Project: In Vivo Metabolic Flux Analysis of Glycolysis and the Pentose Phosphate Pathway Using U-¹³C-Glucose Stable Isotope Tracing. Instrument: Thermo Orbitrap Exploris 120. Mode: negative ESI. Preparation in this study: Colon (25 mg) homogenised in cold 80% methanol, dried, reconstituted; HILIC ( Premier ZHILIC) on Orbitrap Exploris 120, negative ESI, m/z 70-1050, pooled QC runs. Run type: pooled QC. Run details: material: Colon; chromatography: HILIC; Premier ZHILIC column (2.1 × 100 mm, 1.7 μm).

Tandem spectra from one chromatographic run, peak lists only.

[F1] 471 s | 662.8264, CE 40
+++ (above 25% of base peak): m/z 201.0717 / 202.0788 / 203.0866
+ (below 5%): m/z 177.0373

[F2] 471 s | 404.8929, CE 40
+++ (above 25% of base peak): m/z 80.9653 / 201.0714 / 202.0788 / 203.0868
+ (below 5%): m/z 78.9588 / 113.9756 / 324.7707

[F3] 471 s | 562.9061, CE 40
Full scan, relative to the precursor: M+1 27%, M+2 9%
+++ (above 25% of base peak): m/z 201.0714 / 202.0788 / 203.0868
+ (below 5%): m/z 71.9306 / 202.1033

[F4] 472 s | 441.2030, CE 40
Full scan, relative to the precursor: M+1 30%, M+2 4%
+++ (above 25% of base peak): m/z 201.0718 / 202.0788 / 203.0870 / 441.2024
+ (below 5%): m/z 202.0543 / 202.1034 / 254.1555

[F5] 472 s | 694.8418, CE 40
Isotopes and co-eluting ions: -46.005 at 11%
+++ (above 25% of base peak): m/z 201.0716 / 202.0788 / 203.0869
+ (below 5%): m/z 635.8217

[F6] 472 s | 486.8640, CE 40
+++ (above 25% of base peak): m/z 201.0713 / 202.0788 / 203.0870
+ (below 5%): m/z 202.1033

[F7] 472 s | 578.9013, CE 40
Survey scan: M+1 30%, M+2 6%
+++ (above 25% of base peak): m/z 201.0715 / 202.0788 / 203.0869
++ (5-25%): m/z 78.9592 / 295.8096 / 366.8936 / 480.9267 / 560.8932 / 578.9001
+ (below 5%): m/z 158.9256 / 313.8204

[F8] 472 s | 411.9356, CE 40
+++ (above 25% of base peak): m/z 201.0714 / 202.0788 / 203.0869
++ (5-25%): m/z 59.0139 / 235.9754
+ (below 5%): m/z 190.9684 / 202.0536 / 202.1035

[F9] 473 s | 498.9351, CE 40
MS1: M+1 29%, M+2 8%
+++ (above 25% of base peak): m/z 201.0715 / 202.0788 / 203.0867
++ (5-25%): m/z 78.9593 / 498.9337
+ (below 5%): m/z 202.1032 / 366.8904 / 480.9238

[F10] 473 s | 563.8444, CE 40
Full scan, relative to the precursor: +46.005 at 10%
+++ (above 25% of base peak): m/z 201.0713 / 202.0788 / 203.0869

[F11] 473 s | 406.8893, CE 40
+++ (above 25% of base peak): m/z 201.0714 / 202.0788 / 203.0869
+ (below 5%): m/z 202.0543

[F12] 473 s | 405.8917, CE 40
+++ (above 25% of base peak): m/z 201.0716 / 202.0788 / 203.0868
++ (5-25%): m/z 80.9651
+ (below 5%): m/z 78.9592

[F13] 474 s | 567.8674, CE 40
+++ (above 25% of base peak): m/z 201.0719 / 202.0788 / 203.0869

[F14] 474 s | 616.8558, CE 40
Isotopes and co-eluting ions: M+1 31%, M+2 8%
+++ (above 25% of base peak): m/z 201.0717 / 202.0788 / 203.0868
+ (below 5%): m/z 202.1037 / 203.1111

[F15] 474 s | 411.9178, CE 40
+++ (above 25% of base peak): m/z 201.0713 / 202.0788 / 203.0870
++ (5-25%): m/z 59.0139 / 191.9655 / 235.9748
+ (below 5%): m/z 190.9677 / 191.9847

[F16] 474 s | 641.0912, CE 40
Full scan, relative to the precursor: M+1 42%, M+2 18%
+++ (above 25% of base peak): m/z 201.0716 / 202.0788 / 203.0870

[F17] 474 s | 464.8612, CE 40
+++ (above 25% of base peak): m/z 201.0716 / 202.0788 / 203.0869
+ (below 5%): m/z 202.0539

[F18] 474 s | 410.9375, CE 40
+++ (above 25% of base peak): m/z 201.0714 / 202.0788 / 203.0868
++ (5-25%): m/z 59.0139
+ (below 5%): m/z 202.1033 / 233.8681 / 234.9781

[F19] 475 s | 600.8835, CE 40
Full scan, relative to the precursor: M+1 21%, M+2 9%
+++ (above 25% of base peak): m/z 201.0711 / 202.0788 / 203.0869
+ (below 5%): m/z 202.0539

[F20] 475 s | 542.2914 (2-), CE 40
+++ (above 25% of base peak): m/z 201.0716 / 202.0788 / 203.0869
++ (5-25%): m/z 542.2963
+ (below 5%): m/z 202.0541

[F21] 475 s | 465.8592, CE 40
+++ (above 25% of base peak): m/z 201.0713 / 202.0788 / 203.0866
+ (below 5%): m/z 382.8333

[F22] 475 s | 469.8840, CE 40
+++ (above 25% of base peak): m/z 201.0717 / 202.0788 / 203.0867
+ (below 5%): m/z 346.8712

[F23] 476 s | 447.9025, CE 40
+++ (above 25% of base peak): m/z 201.0714 / 202.0788 / 203.0868
++ (5-25%): m/z 345.8723
+ (below 5%): m/z 167.9296 / 202.1033 / 211.9207 / 301.8813 / 363.8841 / 387.8840

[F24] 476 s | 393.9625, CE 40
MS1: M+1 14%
+++ (above 25% of base peak): m/z 201.0717 / 202.0788 / 203.0867
++ (5-25%): m/z 59.0139 / 217.0029
+ (below 5%): m/z 78.9592

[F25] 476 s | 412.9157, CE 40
+++ (above 25% of base peak): m/z 201.0713 / 202.0788 / 203.0868
++ (5-25%): m/z 59.0139
+ (below 5%): m/z 191.9669 / 202.0542 / 209.9768 / 235.9755

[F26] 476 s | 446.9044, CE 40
+++ (above 25% of base peak): m/z 201.0714 / 202.0788 / 203.0868
+ (below 5%): m/z 202.0539 / 202.1036

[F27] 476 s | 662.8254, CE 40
+++ (above 25% of base peak): m/z 201.0713 / 202.0788 / 203.0872

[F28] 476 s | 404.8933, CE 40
+++ (above 25% of base peak): m/z 80.9651 / 201.0712 / 202.0788 / 203.0867
+ (below 5%): m/z 58.0344 / 61.9325 / 78.9596 / 273.9084 / 312.6593

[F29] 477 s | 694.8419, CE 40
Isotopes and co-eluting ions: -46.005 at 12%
+++ (above 25% of base peak): m/z 201.0712 / 202.0788 / 203.0866
++ (5-25%): m/z 635.8185
+ (below 5%): m/z 59.0140 / 145.1365 / 202.1029 / 362.1668

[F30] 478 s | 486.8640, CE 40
+++ (above 25% of base peak): m/z 201.0710 / 202.0788 / 203.0867
++ (5-25%): m/z 328.9122
+ (below 5%): m/z 174.0286 / 174.9553 / 284.9246 / 327.9117
